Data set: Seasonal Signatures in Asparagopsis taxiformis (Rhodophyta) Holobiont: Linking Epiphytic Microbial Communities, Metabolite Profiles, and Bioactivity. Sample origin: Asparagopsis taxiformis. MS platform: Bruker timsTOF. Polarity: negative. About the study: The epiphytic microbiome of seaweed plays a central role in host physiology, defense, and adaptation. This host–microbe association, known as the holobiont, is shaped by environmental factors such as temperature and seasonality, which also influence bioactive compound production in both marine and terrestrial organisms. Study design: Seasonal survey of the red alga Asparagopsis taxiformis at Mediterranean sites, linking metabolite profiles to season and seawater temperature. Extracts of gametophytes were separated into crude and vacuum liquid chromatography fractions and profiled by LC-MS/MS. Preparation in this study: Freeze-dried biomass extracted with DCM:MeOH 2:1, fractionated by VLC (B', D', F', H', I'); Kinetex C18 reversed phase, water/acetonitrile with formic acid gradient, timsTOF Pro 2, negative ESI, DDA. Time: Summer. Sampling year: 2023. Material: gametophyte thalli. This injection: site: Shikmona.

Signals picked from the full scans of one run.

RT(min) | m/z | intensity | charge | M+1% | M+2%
8.81 | 403.289 | 2.4e3 | - | - | -
8.81 | 403.323 | 1.5e3 | - | - | -
8.81 | 493.363 | 1.4e3 | - | - | -
8.84 | 428.338 | 7.2e3 | 1 | 37 | -
8.84 | 350.307 | 5.6e3 | - | - | -
8.84 | 317.249 | 3.4e3 | - | - | -
8.84 | 546.245 | 2.6e3 | - | - | -
8.84 | 368.317 | 2.6e3 | - | - | -
8.84 | 414.323 | 1.9e3 | - | - | -
8.91 | 692.289 | 2.3e3 | - | - | -
8.91 | 418.335 | 1.3e3 | - | - | -
8.94 | 273.244 | 7.3e3 | - | - | -
8.94 | 621.405 | 7.1e3 | 1 | 50 | -
8.94 | 256.625 | 5.9e3 | - | - | -
8.94 | 672.293 | 5.5e3 | 1 | 33 | -
8.94 | 256.846 | 5.1e3 | - | - | -
8.94 | 256.868 | 5.0e3 | - | - | -
8.94 | 236.916 | 4.9e3 | - | - | -
8.94 | 773.469 | 4.3e3 | - | - | -
8.94 | 495.320 | 4.3e3 | - | - | -
8.94 | 256.909 | 4.3e3 | - | - | -
8.94 | 257.012 | 4.1e3 | - | - | -
8.94 | 351.221 | 3.7e3 | - | - | -
8.94 | 257.050 | 3.6e3 | - | - | -
8.94 | 766.924 | 3.5e3 | - | - | -
8.94 | 271.228 | 2.8e3 | - | - | -
8.94 | 794.886 | 2.8e3 | - | - | -
8.94 | 447.237 | 2.6e3 | - | - | -
8.94 | 796.884 | 2.2e3 | - | - | -
8.94 | 419.152 | 2.2e3 | - | - | -
8.94 | 697.407 | 2.1e3 | - | - | -
8.94 | 383.174 | 2.0e3 | - | - | -
8.94 | 804.914 | 2.0e3 | - | - | -
8.94 | 172.958 | 1.7e3 | - | - | -
8.94 | 497.286 | 1.4e3 | - | - | -
8.94 | 236.106 | 1.4e3 | - | - | -
8.97 | 549.383 | 6.8e3 | - | - | -
8.97 | 658.278 | 6.6e3 | 1 | 30 | -
8.97 | 313.192 | 6.0e3 | - | - | -
8.97 | 512.273 | 5.1e3 | - | - | -
8.97 | 514.273 | 5.0e3 | 1 | 52 | -
8.97 | 432.348 | 4.1e3 | - | - | -
8.97 | 774.950 | 3.7e3 | - | - | -
8.97 | 711.423 | 3.2e3 | - | - | -
8.97 | 575.263 | 2.5e3 | - | - | -
8.97 | 315.189 | 2.3e3 | - | - | -
8.97 | 765.925 | 1.8e3 | - | - | -
8.97 | 353.214 | 1.6e3 | - | - | -
8.97 | 810.868 | 1.6e3 | - | - | -
8.97 | 808.871 | 1.5e3 | - | - | -
9.00 | 666.302 | 6.0e3 | 1 | 35 | -
9.00 | 589.250 | 4.5e3 | 1 | 40 | -
9.00 | 579.222 | 3.8e3 | - | - | -
9.00 | 603.267 | 2.0e3 | - | - | -
9.00 | 391.021 | 1.8e3 | - | - | -
9.00 | 367.162 | 1.4e3 | - | - | -
9.03 | 531.246 | 6.0e3 | - | - | -
9.03 | 681.321 | 5.0e3 | - | - | -
9.03 | 496.282 | 4.5e3 | - | - | -
9.03 | 379.321 | 3.1e3 | - | - | -
9.03 | 331.289 | 2.6e3 | - | - | -
9.03 | 856.857 | 2.3e3 | - | - | -
9.03 | 411.170 | 2.2e3 | - | - | -
9.03 | 345.016 | 2.2e3 | - | - | -
9.03 | 667.196 | 2.1e3 | - | - | -
9.06 | 715.184 | 3.8e3 | - | - | -
9.06 | 635.030 | 2.8e3 | - | - | -
9.06 | 405.037 | 2.4e3 | - | - | -
9.06 | 669.195 | 2.3e3 | - | - | -
9.06 | 449.332 | 1.8e3 | - | - | -
9.06 | 468.234 | 1.6e3 | - | - | -
9.06 | 456.271 | 1.5e3 | - | - | -
9.06 | 459.354 | 1.4e3 | - | - | -
9.09 | 476.276 | 5.3e3 | 1 | 35 | -
9.09 | 626.249 | 1.4e3 | - | - | -
9.12 | 640.303 | 7.7e3 | 1 | 31 | -
9.12 | 588.430 | 7.0e3 | 1 | 42 | -
9.12 | 469.243 | 5.5e3 | - | - | -
9.12 | 573.230 | 3.2e3 | - | - | -
9.12 | 671.427 | 3.1e3 | - | - | -
9.12 | 455.317 | 3.0e3 | - | - | -
9.12 | 533.251 | 2.7e3 | - | - | -
9.12 | 559.213 | 2.3e3 | - | - | -
9.12 | 470.263 | 1.8e3 | - | - | -
9.12 | 238.912 | 1.6e3 | - | - | -
9.15 | 349.236 | 6.8e3 | - | - | -
9.15 | 689.521 | 6.6e3 | 1 | 47 | -
9.15 | 140.938 | 6.5e3 | - | - | -
9.15 | 138.940 | 6.5e3 | - | - | -
9.15 | 600.430 | 5.9e3 | - | - | -
9.15 | 755.640 | 5.8e3 | 1 | 67 | -
9.15 | 497.276 | 5.1e3 | - | - | -
9.15 | 499.273 | 5.0e3 | - | - | -
9.15 | 587.453 | 4.7e3 | - | - | -
9.15 | 465.337 | 4.7e3 | 1 | 45 | -
9.15 | 321.241 | 4.5e3 | - | - | -
9.15 | 363.252 | 4.4e3 | - | - | -
9.15 | 543.280 | 3.8e3 | - | - | -
9.15 | 559.470 | 3.5e3 | - | - | -
9.15 | 339.208 | 3.5e3 | - | - | -
9.15 | 489.189 | 3.0e3 | - | - | -
9.15 | 487.192 | 2.9e3 | - | - | -
9.15 | 445.332 | 2.6e3 | - | - | -
9.15 | 816.592 | 2.5e3 | - | - | -
9.15 | 559.293 | 2.3e3 | - | - | -
9.15 | 557.301 | 2.2e3 | - | - | -
9.15 | 463.350 | 2.0e3 | - | - | -
9.15 | 332.296 | 1.9e3 | - | - | -
9.15 | 536.295 | 1.7e3 | - | - | -
9.15 | 297.244 | 1.2e3 | - | - | -
9.15 | 316.739 | 1.2e3 | - | - | -
9.18 | 621.014 | 3.4e3 | - | - | -
9.18 | 656.989 | 3.4e3 | - | - | -
9.18 | 619.261 | 2.1e3 | - | - | -
9.18 | 658.987 | 1.8e3 | - | - | -
9.18 | 403.322 | 1.7e3 | - | - | -
9.22 | 546.246 | 4.3e3 | 1 | 39 | -
9.22 | 573.258 | 3.7e3 | - | - | -
9.22 | 609.232 | 2.6e3 | - | - | -
9.22 | 497.340 | 1.6e3 | - | - | -
9.25 | 590.445 | 7.7e3 | - | - | -
9.25 | 815.588 | 4.3e3 | - | - | -
9.25 | 699.295 | 1.6e3 | - | - | -
9.28 | 605.281 | 4.6e3 | - | - | -
9.28 | 581.237 | 4.6e3 | - | - | -
9.28 | 407.316 | 2.9e3 | - | - | -
9.28 | 557.180 | 2.6e3 | - | - | -
9.28 | 562.272 | 2.1e3 | - | - | -
9.28 | 890.814 | 1.6e3 | - | - | -
9.31 | 455.277 | 6.7e3 | - | - | -
9.31 | 443.122 | 6.5e3 | - | - | -
9.31 | 479.098 | 5.1e3 | - | - | -
9.31 | 616.425 | 4.9e3 | - | - | -
9.31 | 481.095 | 4.2e3 | - | - | -
9.31 | 497.258 | 4.2e3 | - | - | -
9.31 | 495.258 | 3.9e3 | - | - | -
9.31 | 405.337 | 3.2e3 | - | - | -
9.31 | 361.311 | 3.1e3 | - | - | -
9.31 | 381.337 | 2.0e3 | - | - | -
9.31 | 776.965 | 1.8e3 | - | - | -
9.31 | 801.572 | 1.3e3 | - | - | -
9.31 | 242.830 | 1.1e3 | - | - | -
9.34 | 602.446 | 5.2e3 | 1 | 40 | -
9.34 | 730.959 | 5.1e3 | - | - | -
9.34 | 469.287 | 3.5e3 | - | - | -
9.34 | 782.886 | 3.2e3 | - | - | -
9.34 | 463.321 | 1.6e3 | - | - | -
9.37 | 391.311 | 7.5e3 | - | - | -
9.37 | 510.262 | 5.0e3 | - | - | -
9.37 | 525.380 | 4.2e3 | - | - | -
9.37 | 481.332 | 2.8e3 | - | - | -
9.37 | 713.437 | 1.7e3 | - | - | -
9.40 | 572.261 | 6.6e3 | - | - | -
9.40 | 599.271 | 5.1e3 | - | - | -
9.40 | 494.349 | 4.2e3 | - | - | -
9.40 | 645.277 | 4.0e3 | - | - | -
9.40 | 623.212 | 3.6e3 | 1 | 33 | -
9.40 | 635.249 | 3.4e3 | - | - | -
9.40 | 299.027 | 3.3e3 | - | - | -
9.40 | 446.363 | 3.0e3 | - | - | -
9.40 | 615.180 | 2.6e3 | - | - | -
9.40 | 545.388 | 1.7e3 | - | - | -
9.40 | 363.184 | 1.3e3 | - | - | -
9.44 | 635.291 | 7.4e3 | 1 | 38 | -
9.44 | 521.274 | 5.4e3 | - | - | -
9.44 | 577.206 | 5.0e3 | - | - | -
9.44 | 550.195 | 3.6e3 | 1 | 34 | 48
9.44 | 657.195 | 2.8e3 | - | - | -
9.44 | 579.205 | 1.9e3 | - | - | -
9.44 | 236.105 | 1.2e3 | - | - | -
9.47 | 569.219 | 6.8e3 | - | - | -
9.47 | 186.926 | 6.8e3 | - | - | -
9.47 | 608.281 | 5.1e3 | - | - | -
9.47 | 523.273 | 4.8e3 | - | - | -
9.47 | 711.152 | 4.0e3 | - | - | -
9.47 | 480.325 | 4.0e3 | - | - | -
9.47 | 504.343 | 3.2e3 | - | - | -
9.47 | 553.135 | 3.2e3 | - | - | -
9.47 | 532.364 | 1.8e3 | - | - | -
9.47 | 630.441 | 1.7e3 | - | - | -
9.47 | 457.295 | 1.3e3 | - | - | -
9.50 | 323.259 | 7.8e3 | - | - | -
9.50 | 491.373 | 7.1e3 | 1 | 35 | -
9.50 | 598.450 | 6.9e3 | - | - | -
9.50 | 239.060 | 5.2e3 | - | - | -
9.50 | 633.278 | 3.7e3 | 1 | 58 | -
9.50 | 410.266 | 2.6e3 | - | - | -
9.50 | 230.831 | 1.5e3 | - | - | -
9.53 | 620.456 | 5.3e3 | - | - | -
9.53 | 652.286 | 3.5e3 | - | - | -
9.53 | 488.257 | 2.3e3 | - | - | -
9.53 | 525.310 | 1.8e3 | - | - | -
9.53 | 459.349 | 1.5e3 | - | - | -
9.53 | 468.248 | 1.5e3 | - | - | -
9.53 | 215.838 | 1.2e3 | - | - | -
9.56 | 715.457 | 6.7e3 | 1 | 54 | -
9.56 | 517.389 | 5.9e3 | - | - | -
9.56 | 503.374 | 5.5e3 | - | - | -
9.56 | 632.456 | 4.8e3 | - | - | -
9.56 | 649.227 | 4.5e3 | - | - | -
9.56 | 492.344 | 4.1e3 | 1 | 46 | -
9.56 | 639.198 | 3.4e3 | - | - | -
9.56 | 476.385 | 3.0e3 | - | - | -
9.56 | 646.471 | 2.9e3 | - | - | -
9.56 | 701.442 | 2.4e3 | - | - | -
9.56 | 641.196 | 2.2e3 | - | - | -
9.56 | 651.224 | 1.9e3 | - | - | -
9.56 | 144.965 | 1.8e3 | - | - | -
9.56 | 423.303 | 1.8e3 | - | - | -
9.56 | 299.044 | 1.7e3 | - | - | -
9.59 | 470.968 | 7.3e3 | - | - | -
9.59 | 576.211 | 6.7e3 | - | - | -
9.59 | 603.431 | 6.6e3 | - | - | -
9.59 | 720.294 | 4.1e3 | - | - | -
9.59 | 122.969 | 3.6e3 | - | - | -
9.59 | 578.210 | 3.1e3 | - | - | -
9.59 | 328.286 | 3.0e3 | - | - | -
9.59 | 734.310 | 1.9e3 | - | - | -
9.62 | 513.337 | 4.9e3 | - | - | -
9.62 | 455.247 | 4.4e3 | - | - | -
9.62 | 501.234 | 4.1e3 | - | - | -
9.62 | 345.281 | 2.9e3 | - | - | -
9.62 | 547.266 | 2.7e3 | - | - | -
9.62 | 665.182 | 1.7e3 | - | - | -
9.62 | 118.926 | 1.5e3 | - | - | -
9.65 | 189.874 | 7.0e3 | - | - | -
9.65 | 508.184 | 6.5e3 | - | - | -
9.65 | 603.266 | 6.3e3 | 1 | 33 | -
9.65 | 617.282 | 4.6e3 | 1 | 34 | -
9.65 | 841.513 | 4.6e3 | - | - | -
9.65 | 244.828 | 3.1e3 | - | - | -
9.65 | 334.726 | 2.5e3 | - | - | -
9.65 | 576.257 | 2.1e3 | - | - | -
9.65 | 653.428 | 2.0e3 | - | - | -
9.65 | 196.843 | 2.0e3 | - | - | -
9.65 | 421.281 | 1.8e3 | - | - | -
9.65 | 435.297 | 1.5e3 | - | - | -
9.69 | 663.108 | 6.6e3 | - | - | -
9.69 | 614.446 | 6.4e3 | 1 | 43 | -
9.69 | 625.559 | 4.9e3 | - | - | -
9.69 | 707.134 | 4.1e3 | - | - | -
9.69 | 637.229 | 3.4e3 | - | - | -
9.69 | 428.354 | 3.2e3 | - | - | -
9.69 | 661.145 | 2.0e3 | - | - | -
9.69 | 242.830 | 1.4e3 | - | - | -
9.72 | 605.281 | 6.4e3 | - | - | -
9.72 | 562.276 | 6.2e3 | - | - | -
9.72 | 635.292 | 6.0e3 | - | - | -
9.72 | 589.286 | 5.4e3 | - | - | -
9.72 | 523.393 | 4.1e3 | - | - | -
9.72 | 315.210 | 2.3e3 | - | - | -
9.75 | 437.312 | 5.6e3 | - | - | -
9.75 | 729.199 | 5.0e3 | - | - | -
9.75 | 661.308 | 3.9e3 | - | - | -
9.75 | 658.472 | 2.7e3 | - | - | -
9.75 | 634.295 | 2.5e3 | - | - | -
9.75 | 629.196 | 1.8e3 | - | - | -
9.75 | 597.368 | 1.6e3 | - | - | -
9.78 | 591.222 | 6.0e3 | 1 | 27 | 40
9.78 | 564.211 | 4.2e3 | - | - | -
9.78 | 372.327 | 4.2e3 | - | - | -
9.78 | 751.479 | 1.2e3 | - | - | -
9.81 | 536.294 | 7.3e3 | 1 | 28 | -
9.81 | 419.360 | 6.9e3 | - | - | -
9.81 | 640.461 | 6.5e3 | - | - | -
9.81 | 614.482 | 5.9e3 | - | - | -
9.81 | 345.015 | 5.8e3 | - | - | -
9.81 | 539.353 | 5.2e3 | - | - | -
9.81 | 557.356 | 4.2e3 | - | - | -
9.81 | 456.269 | 2.8e3 | - | - | -
9.81 | 144.923 | 2.6e3 | - | - | -
9.81 | 600.290 | 1.9e3 | - | - | -
9.81 | 580.282 | 1.7e3 | - | - | -
9.84 | 666.302 | 7.5e3 | 1 | 34 | -
9.84 | 305.003 | 6.2e3 | - | - | -
9.84 | 621.232 | 3.9e3 | - | - | -
9.84 | 629.282 | 3.2e3 | - | - | -
9.84 | 540.271 | 2.2e3 | - | - | -
9.87 | 561.211 | 6.8e3 | 1 | 30 | 33
9.87 | 560.278 | 6.6e3 | - | - | -
9.87 | 488.257 | 6.3e3 | - | - | -
9.87 | 612.271 | 5.2e3 | - | - | -
9.87 | 494.359 | 4.4e3 | - | - | -
9.87 | 587.435 | 4.2e3 | - | - | -
9.87 | 678.277 | 3.8e3 | - | - | -
9.87 | 591.461 | 2.1e3 | - | - | -
9.87 | 325.009 | 1.6e3 | - | - | -
9.90 | 351.252 | 5.5e3 | - | - | -
9.90 | 549.211 | 5.0e3 | - | - | -
9.90 | 639.245 | 4.7e3 | - | - | -
9.90 | 365.266 | 3.8e3 | - | - | -
9.90 | 597.190 | 2.2e3 | - | - | -
9.94 | 665.258 | 7.2e3 | - | - | -
9.94 | 425.355 | 6.8e3 | - | - | -
9.94 | 687.162 | 4.2e3 | - | - | -
9.94 | 551.213 | 3.6e3 | - | - | -
9.94 | 645.209 | 3.3e3 | - | - | -
9.94 | 735.147 | 3.0e3 | - | - | -
9.94 | 667.256 | 3.0e3 | - | - | -
9.94 | 668.492 | 2.8e3 | - | - | -
9.94 | 668.233 | 2.5e3 | - | - | -
9.94 | 236.916 | 1.9e3 | - | - | -
9.97 | 592.286 | 7.5e3 | 1 | 42 | -
9.97 | 576.291 | 7.3e3 | - | - | -
9.97 | 649.308 | 6.6e3 | - | - | -
9.97 | 516.369 | 5.7e3 | 1 | 48 | -
9.97 | 603.301 | 5.2e3 | - | - | -
9.97 | 381.337 | 2.4e3 | - | - | -
10.00 | 819.528 | 4.9e3 | - | - | -
10.00 | 476.339 | 4.2e3 | - | - | -
10.00 | 383.317 | 3.7e3 | - | - | -
10.03 | 413.311 | 5.2e3 | - | - | -
10.03 | 629.447 | 5.2e3 | - | - | -
10.03 | 642.477 | 4.7e3 | 1 | 47 | -
10.03 | 581.226 | 4.7e3 | - | - | -
10.03 | 619.424 | 4.4e3 | - | - | -
10.03 | 633.233 | 3.7e3 | - | - | -
10.03 | 734.153 | 2.6e3 | - | - | -
10.03 | 385.312 | 2.4e3 | - | - | -
10.03 | 221.155 | 2.1e3 | - | - | -
10.03 | 647.248 | 1.7e3 | - | - | -
10.06 | 493.356 | 7.5e3 | - | - | -
10.06 | 505.390 | 5.1e3 | - | - | -
10.06 | 587.229 | 4.1e3 | 1 | 38 | -
10.06 | 527.396 | 3.7e3 | - | - | -
10.06 | 177.093 | 2.2e3 | - | - | -
10.06 | 601.451 | 2.1e3 | - | - | -
10.06 | 720.321 | 1.6e3 | - | - | -
10.06 | 623.208 | 1.5e3 | - | - | -
10.09 | 387.097 | 5.8e3 | 1 | 34 | -
10.09 | 511.261 | 1.3e3 | - | - | -
10.12 | 413.353 | 6.1e3 | - | - | -
10.12 | 377.295 | 5.3e3 | - | - | -
10.12 | 686.503 | 3.5e3 | 1 | 54 | -
10.12 | 626.270 | 3.3e3 | - | - | -
10.12 | 585.292 | 2.8e3 | - | - | -
10.12 | 587.471 | 2.5e3 | - | - | -
10.12 | 665.536 | 1.9e3 | - | - | -
10.16 | 525.307 | 7.8e3 | 1 | 29 | 72
10.16 | 508.375 | 7.0e3 | - | - | -
10.16 | 451.378 | 5.8e3 | - | - | -
10.16 | 366.340 | 2.5e3 | - | - | -
10.16 | 373.045 | 2.2e3 | - | - | -
10.16 | 326.270 | 2.0e3 | - | - | -
10.16 | 160.843 | 1.7e3 | - | - | -
10.19 | 653.258 | 7.7e3 | - | - | -
10.19 | 130.944 | 7.2e3 | - | - | -
10.19 | 720.294 | 7.0e3 | 1 | 36 | -
10.19 | 569.171 | 6.1e3 | - | - | -
10.19 | 328.286 | 5.7e3 | - | - | -
10.19 | 536.216 | 5.7e3 | - | - | -
10.19 | 481.280 | 5.3e3 | - | - | -
10.19 | 691.139 | 3.8e3 | - | - | -
10.19 | 571.169 | 3.8e3 | - | - | -
10.19 | 734.309 | 3.8e3 | - | - | -
10.19 | 645.224 | 3.6e3 | - | - | -
10.19 | 582.224 | 3.6e3 | - | - | -
10.19 | 977.641 | 3.4e3 | 1 | 59 | -
10.19 | 453.394 | 2.7e3 | - | - | -
10.19 | 103.004 | 2.6e3 | - | - | -
10.19 | 963.625 | 2.1e3 | - | - | -
10.19 | 137.892 | 1.9e3 | - | - | -
10.19 | 345.281 | 1.8e3 | - | - | -
10.22 | 693.412 | 7.5e3 | - | - | -
10.22 | 627.255 | 7.4e3 | - | - | -
10.22 | 421.832 | 6.0e3 | - | - | -
10.22 | 641.270 | 5.9e3 | - | - | -
10.22 | 643.461 | 5.7e3 | 1 | 41 | -
10.22 | 456.272 | 3.5e3 | - | - | -
10.22 | 541.429 | 2.0e3 | - | - | -
10.25 | 405.286 | 7.3e3 | 1 | 35 | -
10.25 | 441.263 | 4.0e3 | - | - | -
10.25 | 669.478 | 1.8e3 | - | - | -
10.28 | 644.492 | 4.2e3 | 1 | 49 | -
10.28 | 827.552 | 4.2e3 | - | - | -
10.28 | 182.989 | 3.7e3 | - | - | -
10.28 | 444.383 | 3.3e3 | - | - | -
10.28 | 132.900 | 2.3e3 | - | - | -
10.31 | 696.524 | 7.2e3 | 1 | 58 | -
10.31 | 803.494 | 3.6e3 | - | - | -
10.31 | 645.313 | 3.5e3 | - | - | -
10.31 | 465.309 | 3.3e3 | - | - | -
10.31 | 632.299 | 2.7e3 | - | - | -
10.31 | 393.373 | 2.1e3 | - | - | -
10.34 | 408.349 | 6.7e3 | - | - | -
10.34 | 422.362 | 5.4e3 | - | - | -
10.34 | 832.324 | 4.9e3 | 1 | 42 | -
10.34 | 425.330 | 4.6e3 | - | - | -
10.34 | 615.266 | 4.2e3 | - | - | -
10.34 | 575.227 | 3.7e3 | - | - | -
10.34 | 409.368 | 2.9e3 | - | - | -
10.34 | 818.308 | 2.9e3 | - | - | -
10.34 | 701.543 | 2.6e3 | - | - | -
10.34 | 476.339 | 2.1e3 | - | - | -
10.38 | 405.037 | 7.0e3 | - | - | -
10.38 | 391.021 | 6.1e3 | - | - | -
10.38 | 351.203 | 4.0e3 | - | - | -
10.38 | 695.391 | 3.2e3 | - | - | -
10.38 | 345.016 | 2.0e3 | - | - | -
10.38 | 560.278 | 1.9e3 | - | - | -
